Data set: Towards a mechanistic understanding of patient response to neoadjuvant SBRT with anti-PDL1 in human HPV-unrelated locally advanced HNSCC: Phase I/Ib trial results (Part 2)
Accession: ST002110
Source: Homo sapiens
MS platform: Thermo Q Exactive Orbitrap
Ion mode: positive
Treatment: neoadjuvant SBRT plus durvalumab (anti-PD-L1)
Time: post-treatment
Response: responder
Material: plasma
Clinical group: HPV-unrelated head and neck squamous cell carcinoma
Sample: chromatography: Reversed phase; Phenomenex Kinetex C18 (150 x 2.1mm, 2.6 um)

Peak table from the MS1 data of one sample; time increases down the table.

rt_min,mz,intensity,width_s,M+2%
3.82,70.991,1.7e5,5,-
3.82,105.963,1.6e5,5,-
3.82,331.675,1.5e5,2,-
3.82,419.755,1.5e5,3,-
3.82,125.963,1.5e5,4,-
3.82,380.256,1.5e5,5,-
3.82,129.524,1.5e5,4,-
3.82,331.007,1.4e5,5,-
3.82,108.961,1.3e5,8,-
3.82,125.954,1.3e5,5,-
3.82,125.956,1.3e5,8,-
3.82,142.967,1.3e5,19,-
3.82,432.763,1.1e5,3,-
3.82,239.118,1.0e5,2,-
3.82,290.904,8.9e4,3,-
3.82,157.994,4.5e5,2,-
3.82,145.980,4.1e5,5,-
3.82,182.962,2.5e5,9,-
3.82,204.011,2.5e5,5,-
3.82,95.060,1.7e5,8,-
3.82,159.986,1.4e5,3,-
3.82,325.881,1.4e5,9,-
3.82,316.851,1.2e5,4,-
3.82,289.980,1.1e5,7,-
3.82,344.922,1.1e5,5,-
3.83,154.967,2.0e5,7,-
3.83,228.013,1.5e5,6,-
3.83,421.765,1.5e5,3,-
3.83,102.066,1.3e5,12,-
3.83,118.028,3.8e5,4,-
3.83,173.030,2.2e5,8,-
3.83,227.015,1.6e5,6,-
3.83,108.517,1.1e5,8,-
3.83,169.983,1.0e5,4,-
3.83,206.008,8.6e4,3,-
3.84,101.071,4.7e5,13,-
3.84,121.023,1.5e5,4,-
3.84,124.087,4.5e5,8,-
3.84,118.527,4.4e5,4,-
3.84,131.024,2.5e5,5,-
